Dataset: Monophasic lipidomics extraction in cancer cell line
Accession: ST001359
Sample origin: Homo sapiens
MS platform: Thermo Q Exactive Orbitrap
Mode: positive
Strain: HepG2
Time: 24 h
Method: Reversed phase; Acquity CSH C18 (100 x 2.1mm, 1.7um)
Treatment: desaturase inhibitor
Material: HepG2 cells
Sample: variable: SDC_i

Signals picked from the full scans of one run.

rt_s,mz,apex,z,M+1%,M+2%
908,315.2317,2.1e5,-,-,-
909,386.3782,5.6e5,1,28,-
910,670.6504,7.9e5,1,52,-
910,269.1001,5.7e5,-,-,-
910,1083.7917,3.6e5,1,60,18
911,963.8344,3.4e6,1,63,27
911,1028.9577,2.9e6,1,73,28
911,748.6966,1.6e6,1,54,15
911,1042.9734,1.1e6,1,76,30
911,979.8075,5.0e5,1,60,28
911,1177.7378,3.9e5,1,56,31
911,1054.9724,3.8e5,1,66,-
911,984.8945,4.6e6,1,74,36
911,1016.9573,4.1e6,1,72,28
911,953.7927,1.7e6,1,65,26
911,1057.7777,9.5e5,1,68,26
911,989.8522,3.8e5,-,-,-
912,633.5820,3.3e5,1,53,-
912,579.5350,2.0e5,1,46,-
913,990.9416,5.7e6,1,67,24
913,605.5505,7.5e5,1,50,-
913,774.7119,4.3e5,1,45,14
913,948.8944,2.4e6,1,66,-
913,927.7776,2.1e6,1,69,26
913,1031.7616,1.3e6,1,68,27
913,1010.9107,6.6e5,1,78,33
913,1151.7222,5.7e5,1,51,23
913,607.5667,3.3e5,1,41,-
913,751.5635,3.0e5,-,-,-
914,800.7282,5.0e5,1,67,23
916,1026.9000,2.6e5,1,79,-
917,920.8663,2.3e6,1,64,23
917,765.5792,2.0e5,-,-,-
917,826.7454,3.9e5,1,64,19
918,894.8509,1.3e6,1,64,21
918,899.8060,3.8e5,-,-,-
918,972.8974,1.6e6,1,71,-
918,977.8534,4.1e5,1,73,24
919,946.8819,3.3e6,1,64,-
919,951.8372,8.2e5,1,68,23
919,925.8216,5.7e5,1,69,27
921,864.8408,3.0e5,1,62,18
922,452.8448,1.9e5,-,-,-
926,991.8682,1.7e6,1,66,25
926,1056.9914,1.4e6,1,74,28
926,1012.9281,6.1e5,1,90,56
926,1071.0069,6.0e5,1,79,36
926,1007.8419,3.5e5,1,70,28
927,965.8525,2.5e6,1,65,23
927,1030.9755,2.5e6,1,73,26
927,1044.9910,1.1e6,1,73,29
927,981.8264,5.2e5,1,60,26
927,1002.9443,3.8e5,1,66,-
927,1085.8112,2.2e5,1,63,24
928,369.3521,1.9e6,1,30,5
928,939.8371,1.6e6,1,68,23
928,1004.9595,1.6e6,1,67,28
928,1018.9751,6.9e5,1,73,27
928,955.8108,3.4e5,1,62,26
929,909.8694,3.6e5,1,39,-
930,952.8857,2.8e5,1,71,30
932,1000.9293,5.1e5,1,69,-
933,922.8823,2.3e5,1,57,21
934,974.9135,8.8e5,1,74,-
934,979.8679,2.3e5,1,71,25
935,1117.0082,2.2e5,1,79,38
936,897.8263,2.3e5,1,63,24
937,892.8721,4.3e5,1,64,20
940,1014.9448,1.1e6,1,77,31
940,1019.9001,3.2e5,1,68,28
940,1085.0238,3.2e5,1,76,32
941,988.9292,2.2e6,1,70,27
941,1059.0078,6.7e5,1,72,27
941,993.8844,6.3e5,1,73,25
941,1073.0232,2.7e5,1,83,32
943,962.9134,1.8e6,1,71,24
943,1032.9919,5.8e5,1,72,28
943,967.8688,5.2e5,1,65,26
943,1047.0078,2.3e5,1,77,29
943,936.8978,2.5e5,1,64,25
944,980.9181,1.1e6,1,80,31
945,369.3523,1.5e6,1,31,4
945,954.9027,1.1e6,1,70,28
948,1002.9446,2.1e5,1,80,-
949,976.9286,2.7e5,1,64,25
950,982.9334,3.1e5,1,80,32
950,920.9034,3.0e5,1,70,22
951,956.9174,2.6e5,1,82,32
954,1016.9600,3.0e5,1,75,33
955,990.9444,3.8e5,1,62,26
958,982.9338,2.4e5,1,77,29
970,279.1539,4.2e5,-,-,-
986,279.1538,4.2e5,-,-,-
988,478.3902,2.4e6,1,32,-
988,492.4058,1.0e6,1,34,6
992,413.2670,7.4e5,-,-,-
998,1101.0123,3.7e5,1,86,40
1002,279.1537,4.8e5,-,-,-
1012,279.1538,5.0e5,-,-,-
1021,279.1473,2.1e5,-,-,-
1024,366.2646,4.4e6,1,24,3
1024,380.2803,1.6e6,-,-,-
1024,352.2488,2.3e5,1,24,-
1025,414.2705,2.2e5,-,-,-
1026,338.2331,2.6e5,-,-,-
1027,381.2838,3.9e5,-,-,-
1030,263.2698,1.3e6,1,15,-
1052,279.1538,4.9e5,-,-,-
1052,329.2473,2.0e5,-,-,-
1061,279.1537,4.8e5,-,-,-
1061,265.1440,6.5e5,-,-,-
1066,279.1538,4.3e5,-,-,-
1071,289.2099,2.0e5,-,-,-
1073,249.2541,7.7e5,-,-,-
1075,317.1154,2.1e5,-,-,-
1077,303.2258,2.8e5,-,-,-
1079,365.1062,2.4e5,1,14,-
1094,366.2644,2.1e6,1,25,3
1094,380.2801,7.4e5,1,24,3
1094,404.8486,7.2e5,-,-,-
1094,524.8083,3.8e5,-,-,-
1094,644.7667,3.1e5,-,-,-
1094,884.6835,2.6e5,-,-,-
1094,1004.6423,2.4e5,-,-,-
1095,301.1414,4.7e6,1,17,2
1095,284.8889,5.0e5,-,-,-
1095,764.7245,3.5e5,-,-,-
1096,982.6608,8.3e5,-,-,-
1096,758.7169,2.3e5,-,-,-
1096,638.7587,2.3e5,-,-,-
1097,502.8255,3.0e6,1,1,3
1097,622.7842,3.0e6,1,1,-
1097,742.7431,2.0e6,1,1,5
1097,862.7020,1.1e6,-,-,-
1097,960.6785,7.4e5,-,-,-
1097,1080.6372,4.9e5,-,-,-
1097,1102.6200,4.6e5,-,-,-
1097,1178.6148,4.1e5,-,-,-
1097,856.6876,3.1e5,-,-,-
1097,976.6470,2.6e5,-,-,-
1097,518.8003,2.4e5,-,-,-
1097,1074.6236,1.9e5,-,-,-
1098,840.7197,8.8e5,-,-,-
1098,1058.6556,6.0e5,-,-,-
1098,736.7290,3.4e5,-,-,-
1098,720.7612,1.3e6,-,-,-
1098,938.6966,8.5e5,-,-,-
1098,1156.6329,4.7e5,-,-,-
1098,834.7065,2.8e5,-,-,-
1098,954.6649,2.6e5,-,-,-
1099,818.7378,1.1e6,-,-,-
1099,1036.6737,6.2e5,-,-,-
1099,1134.6507,5.1e5,-,-,-
1099,492.4056,3.9e5,1,31,-
1100,600.8023,3.3e6,-,-,-
1100,398.8405,4.4e5,-,-,-
1100,404.8387,3.6e5,-,-,-
1100,916.7148,8.5e5,-,-,-
1100,480.8438,1.6e6,-,-,-
1100,698.7795,1.1e6,-,-,-
1100,796.7563,8.2e5,-,-,-
1100,1014.6923,5.4e5,-,-,-
1100,1112.6693,3.6e5,-,-,-
1100,932.6826,2.2e5,-,-,-
1101,262.9072,3.9e6,-,-,-
1101,308.0914,1.8e6,1,11,4
1101,348.0708,9.7e5,1,10,-
1102,578.8209,8.4e5,-,-,-
1102,676.7976,6.2e5,-,-,-
1102,894.7333,5.6e5,-,-,-
1102,992.7103,3.8e5,-,-,-
1102,360.8843,1.2e6,-,-,-
1102,774.7745,4.5e5,-,-,-
1102,1090.6875,2.5e5,-,-,-
1104,872.7515,2.9e5,-,-,-
1105,1140.9863,2.7e5,-,-,-
1105,1140.8612,2.1e5,2,75,-
1105,458.8617,7.6e5,-,-,-
1105,244.8967,2.4e5,-,-,-
1105,1141.2370,2.2e5,-,-,-
1106,556.8390,3.3e5,-,-,-
1106,1141.1115,2.4e5,-,-,-
1106,654.8158,2.2e5,-,-,-
1106,970.7283,2.1e5,-,-,-
1108,482.8069,2.1e5,-,-,-
1112,240.9253,3.4e5,-,-,-
1112,338.9022,3.4e5,-,-,-
1112,436.8796,2.2e5,-,-,-
